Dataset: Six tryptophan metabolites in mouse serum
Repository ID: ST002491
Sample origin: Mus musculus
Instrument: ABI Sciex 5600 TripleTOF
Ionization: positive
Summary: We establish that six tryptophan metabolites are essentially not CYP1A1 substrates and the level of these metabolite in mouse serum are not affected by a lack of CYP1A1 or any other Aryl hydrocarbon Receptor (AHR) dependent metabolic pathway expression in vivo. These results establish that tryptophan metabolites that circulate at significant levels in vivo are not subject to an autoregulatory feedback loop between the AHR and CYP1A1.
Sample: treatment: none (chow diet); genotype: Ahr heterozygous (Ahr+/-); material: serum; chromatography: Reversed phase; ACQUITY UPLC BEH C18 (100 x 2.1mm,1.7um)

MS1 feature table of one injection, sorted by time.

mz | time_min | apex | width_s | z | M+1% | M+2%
209.1167 | 8.42 | 3.8e2 | 16 | - | - | -
351.7160 | 8.42 | 3.2e2 | 13 | - | - | -
213.1103 | 8.42 | 1.4e2 | 10 | - | - | -
157.1215 | 8.46 | 1.1e3 | 8 | - | - | -
581.3134 | 8.46 | 8.3e2 | 16 | 1 | 39 | -
463.2507 | 8.46 | 6.3e2 | 16 | - | - | -
444.3170 | 8.46 | 4.3e2 | 18 | - | - | -
985.5928 | 8.46 | 3.3e2 | 16 | - | - | -
122.9632 | 8.46 | 2.6e2 | 75 | - | - | -
996.3978 | 8.46 | 2.3e2 | 21 | - | - | -
413.2616 | 8.46 | 2.3e2 | 18 | - | - | -
98.9610 | 8.46 | 1.8e2 | 28 | - | - | -
496.2720 | 8.51 | 1.3e3 | 18 | - | - | -
367.1401 | 8.51 | 1.1e3 | 8 | - | - | -
514.2831 | 8.51 | 9.8e2 | 18 | - | - | -
376.2072 | 8.55 | 5.6e2 | 16 | - | - | -
327.1780 | 8.59 | 1.1e3 | 10 | - | - | -
298.0707 | 8.59 | 1.1e3 | 18 | - | - | -
121.1003 | 8.59 | 9.0e2 | 13 | - | - | -
266.1282 | 8.59 | 7.0e2 | 10 | - | - | -
287.1862 | 8.59 | 5.8e2 | 16 | - | - | -
337.0518 | 8.59 | 1.5e2 | 13 | - | - | -
517.2724 | 8.63 | 1.8e3 | 16 | - | - | -
153.0913 | 8.63 | 1.5e3 | 16 | - | - | -
228.4230 | 8.63 | 1.5e3 | 13 | - | - | -
552.2169 | 8.63 | 1.2e3 | 16 | - | - | -
143.1057 | 8.63 | 1.0e3 | 8 | - | - | -
589.3797 | 8.63 | 9.5e2 | 13 | - | - | -
542.2159 | 8.63 | 8.6e2 | 16 | - | - | -
606.4057 | 8.63 | 8.4e2 | 18 | - | - | -
273.9017 | 8.63 | 7.9e2 | 16 | - | - | -
135.0797 | 8.63 | 7.1e2 | 13 | - | - | -
821.3566 | 8.63 | 6.8e2 | 16 | - | - | -
359.1022 | 8.63 | 6.8e2 | 13 | - | - | -
341.1568 | 8.63 | 6.6e2 | 8 | - | - | -
233.5426 | 8.63 | 6.4e2 | 16 | - | - | -
264.1810 | 8.63 | 5.4e2 | 13 | - | - | -
613.1676 | 8.63 | 4.7e2 | 16 | - | - | -
617.2040 | 8.63 | 4.5e2 | 16 | - | - | -
336.0424 | 8.63 | 4.4e2 | 16 | - | - | -
403.2290 | 8.63 | 3.8e2 | 18 | - | - | -
97.1006 | 8.63 | 3.4e2 | 13 | - | - | -
193.1213 | 8.63 | 3.0e2 | 28 | - | - | -
107.0843 | 8.63 | 2.8e2 | 16 | - | - | -
318.0772 | 8.63 | 2.8e2 | 16 | - | - | -
339.0980 | 8.63 | 2.6e2 | 16 | - | - | -
143.0543 | 8.63 | 2.6e2 | 16 | - | - | -
373.7279 | 8.63 | 2.5e2 | 10 | - | - | -
306.0701 | 8.63 | 2.5e2 | 16 | - | - | -
268.2893 | 8.68 | 1.5e3 | 16 | - | - | -
342.0929 | 8.68 | 1.4e3 | 16 | - | - | -
318.6532 | 8.68 | 1.1e3 | 13 | - | - | -
344.0996 | 8.68 | 9.5e2 | 13 | - | - | -
331.2102 | 8.68 | 8.2e2 | 13 | - | - | -
293.1361 | 8.68 | 7.6e2 | 28 | - | - | -
471.3140 | 8.68 | 6.9e2 | 18 | - | - | -
478.2614 | 8.68 | 6.4e2 | 13 | - | - | -
249.1096 | 8.68 | 6.2e2 | 36 | - | - | -
141.9584 | 8.68 | 5.3e2 | 21 | - | - | -
464.2471 | 8.68 | 3.2e2 | 21 | - | - | -
249.1842 | 8.68 | 3.0e2 | 39 | - | - | -
140.0673 | 8.68 | 1.7e2 | 21 | - | - | -
112.9552 | 8.72 | 7.7e2 | 181 | - | - | -
488.3414 | 8.72 | 6.9e2 | 21 | - | - | -
325.1590 | 8.72 | 6.7e2 | 13 | - | - | -
491.2860 | 8.72 | 4.9e2 | 16 | - | - | -
217.1054 | 8.72 | 3.0e2 | 26 | - | - | -
89.9390 | 8.72 | 2.5e2 | 85 | - | - | -
149.0226 | 8.72 | 2.0e2 | 34 | - | - | -
590.1731 | 8.76 | 1.2e3 | 16 | - | - | -
292.1215 | 8.76 | 8.0e2 | 18 | - | - | -
625.3359 | 8.76 | 6.8e2 | 16 | - | - | -
254.1462 | 8.76 | 1.5e2 | 31 | - | - | -
650.4299 | 8.81 | 6.8e2 | 13 | 1 | 26 | -
634.4060 | 8.81 | 4.0e2 | 13 | - | - | -
251.1267 | 8.81 | 4.0e2 | 16 | - | - | -
509.2815 | 8.81 | 2.2e2 | 16 | - | - | -
128.9498 | 8.81 | 2.1e2 | 39 | - | - | -
151.1105 | 8.81 | 1.3e2 | 34 | - | - | -
339.1877 | 8.85 | 1.3e3 | 13 | 2 | 28 | -
532.3686 | 8.85 | 1.1e3 | 16 | 1 | 30 | -
507.2763 | 8.85 | 8.0e2 | 23 | - | - | -
195.1001 | 8.85 | 7.8e2 | 13 | - | - | -
447.2547 | 8.85 | 7.3e2 | 10 | - | - | -
295.1505 | 8.85 | 7.0e2 | 13 | - | - | -
515.3415 | 8.85 | 6.5e2 | 23 | - | - | -
155.1058 | 8.85 | 5.5e2 | 13 | - | - | -
678.4599 | 8.85 | 4.7e2 | 16 | - | - | -
413.1803 | 8.85 | 3.8e2 | 10 | - | - | -
335.1272 | 8.85 | 3.6e2 | 21 | - | - | -
442.3038 | 8.85 | 3.4e2 | 10 | - | - | -
208.9447 | 8.85 | 3.1e2 | 44 | - | - | -
190.9325 | 8.85 | 2.7e2 | 26 | - | - | -
417.2092 | 8.85 | 2.7e2 | 13 | - | - | -
61.0393 | 8.85 | 2.4e2 | 174 | - | - | -
255.1185 | 8.85 | 2.1e2 | 13 | - | - | -
72.9367 | 8.85 | 2.0e2 | 47 | - | - | -
307.0842 | 8.85 | 1.7e2 | 13 | - | - | -
209.1154 | 8.89 | 1.3e3 | 13 | - | - | -
158.9608 | 8.89 | 1.2e3 | 117 | - | - | -
570.3406 | 8.89 | 1.0e3 | 18 | - | - | -
253.1413 | 8.89 | 9.6e2 | 16 | - | - | -
669.3669 | 8.89 | 7.3e2 | 13 | - | - | -
420.2327 | 8.89 | 6.7e2 | 10 | - | - | -
346.1786 | 8.89 | 3.5e2 | 10 | - | - | -
597.3408 | 8.89 | 2.5e2 | 18 | - | - | -
236.9378 | 8.89 | 1.4e2 | 26 | - | - | -
355.1712 | 8.94 | 5.1e2 | 10 | - | - | -
255.1563 | 8.94 | 5.0e2 | 31 | - | - | -
694.4545 | 8.94 | 3.4e2 | 13 | - | - | -
169.1220 | 8.94 | 2.6e2 | 21 | - | - | -
126.9607 | 8.94 | 2.0e2 | 91 | - | - | -
398.2508 | 8.94 | 1.6e2 | 18 | - | - | -
195.9109 | 8.94 | 1.4e2 | 16 | - | - | -
207.1000 | 8.94 | 1.4e2 | 18 | - | - | -
84.9578 | 8.94 | 1.1e2 | 13 | - | - | -
699.4110 | 8.98 | 1.6e3 | 13 | 1 | 34 | -
361.2017 | 8.98 | 1.2e3 | 13 | 2 | 36 | -
153.1270 | 8.98 | 5.3e2 | 18 | - | - | -
417.1650 | 8.98 | 3.8e2 | 13 | - | - | -
316.2120 | 8.98 | 2.7e2 | 13 | - | - | -
215.1280 | 8.98 | 2.3e2 | 18 | - | - | -
551.3019 | 9.02 | 5.5e2 | 21 | - | - | -
677.4295 | 9.02 | 2.5e2 | 16 | - | - | -
420.2609 | 9.02 | 2.5e2 | 13 | - | - | -
285.1677 | 9.02 | 1.9e2 | 18 | - | - | -
419.2591 | 9.07 | 4.8e2 | 21 | - | - | -
442.2445 | 9.07 | 2.7e2 | 10 | - | - | -
559.3658 | 9.11 | 6.7e2 | 16 | - | - | -
576.3932 | 9.11 | 6.6e2 | 16 | - | - | -
389.2674 | 9.11 | 5.1e2 | 21 | - | - | -
368.1894 | 9.11 | 2.5e2 | 18 | - | - | -
738.4814 | 9.11 | 2.3e2 | 13 | - | - | -
371.2578 | 9.11 | 2.3e2 | 21 | - | - | -
60.0442 | 9.11 | 1.3e2 | 54 | - | - | -
84.9943 | 9.11 | 1.2e2 | 36 | - | - | -
341.1917 | 9.15 | 1.8e3 | 8 | - | - | -
383.2132 | 9.15 | 1.1e3 | 16 | 2 | 49 | -
139.1116 | 9.15 | 5.0e2 | 8 | - | - | -
604.4198 | 9.15 | 4.0e2 | 18 | - | - | -
267.5997 | 9.15 | 3.9e2 | 28 | - | - | -
380.7351 | 9.15 | 3.4e2 | 16 | - | - | -
197.1168 | 9.15 | 1.6e2 | 31 | - | - | -
55.9338 | 9.15 | 1.1e2 | 49 | - | - | -
464.2659 | 9.20 | 1.4e3 | 10 | - | - | -
743.4370 | 9.20 | 1.1e3 | 13 | - | - | -
253.1406 | 9.20 | 9.0e2 | 16 | - | - | -
595.3291 | 9.20 | 6.8e2 | 13 | 1 | 42 | -
613.2421 | 9.20 | 6.4e2 | 13 | - | - | -
195.0990 | 9.20 | 4.4e2 | 16 | - | - | -
302.1703 | 9.20 | 4.1e2 | 16 | - | - | -
285.6117 | 9.20 | 4.0e2 | 36 | - | - | -
381.2371 | 9.20 | 3.9e2 | 8 | - | - | -
361.2324 | 9.20 | 3.7e2 | 16 | - | - | -
355.2629 | 9.20 | 3.6e2 | 13 | - | - | -
615.2398 | 9.20 | 2.3e2 | 16 | - | - | -
327.1779 | 9.20 | 2.2e2 | 23 | - | - | -
461.2342 | 9.20 | 2.0e2 | 21 | - | - | -
124.0863 | 9.20 | 1.8e2 | 36 | - | - | -
98.9607 | 9.20 | 1.5e2 | 36 | - | - | -
620.4195 | 9.24 | 7.4e2 | 18 | - | - | -
277.1409 | 9.24 | 6.8e2 | 10 | - | - | -
286.6121 | 9.24 | 5.8e2 | 26 | - | - | -
241.1422 | 9.24 | 4.8e2 | 18 | - | - | -
297.1201 | 9.24 | 3.8e2 | 13 | - | - | -
394.2338 | 9.24 | 3.4e2 | 10 | - | - | -
392.2830 | 9.24 | 2.8e2 | 23 | - | - | -
591.1903 | 9.24 | 2.7e2 | 18 | - | - | -
223.1323 | 9.24 | 2.0e2 | 16 | - | - | -
140.0676 | 9.24 | 1.5e2 | 26 | - | - | -
261.1290 | 9.24 | 1.5e2 | 16 | - | - | -
405.2270 | 9.28 | 1.0e3 | 10 | 2 | 34 | -
324.1823 | 9.28 | 6.6e2 | 13 | - | - | -
603.3919 | 9.28 | 4.7e2 | 16 | - | - | -
399.1620 | 9.28 | 3.6e2 | 39 | - | - | -
532.2933 | 9.28 | 2.8e2 | 26 | - | - | -
336.1291 | 9.28 | 1.1e2 | 21 | - | - | -
854.0922 | 9.33 | 1.1e3 | 8 | - | - | -
853.9642 | 9.33 | 9.0e2 | 13 | - | - | -
853.8435 | 9.33 | 8.1e2 | 13 | 2 | 55 | -
975.8166 | 9.33 | 7.7e2 | 13 | - | - | -
759.1930 | 9.33 | 7.4e2 | 8 | - | - | -
759.3057 | 9.33 | 7.3e2 | 10 | - | - | -
975.9619 | 9.33 | 6.9e2 | 13 | - | - | -
854.2133 | 9.33 | 6.1e2 | 13 | - | - | -
918.5003 | 9.33 | 6.1e2 | 13 | - | - | -
759.0794 | 9.33 | 5.2e2 | 10 | 3 | 112 | -
327.1411 | 9.33 | 4.9e2 | 21 | - | - | -
787.4608 | 9.33 | 4.4e2 | 21 | - | - | -
816.4467 | 9.33 | 3.6e2 | 13 | - | - | -
918.3737 | 9.37 | 4.8e2 | 10 | 2 | 85 | -
816.6689 | 9.37 | 4.1e2 | 13 | - | - | -
816.5583 | 9.37 | 3.2e2 | 13 | - | - | -
402.7482 | 9.37 | 3.1e2 | 16 | - | - | -
854.3608 | 9.37 | 2.1e2 | 28 | - | - | -
553.7436 | 9.41 | 1.6e3 | 13 | 1 | 43 | -
811.3883 | 9.41 | 1.5e3 | 13 | 2 | 115 | -
298.1381 | 9.41 | 1.5e3 | 13 | 2 | 24 | -
572.2155 | 9.41 | 1.4e3 | 16 | 1 | 32 | 48
273.1694 | 9.41 | 1.4e3 | 16 | - | - | -
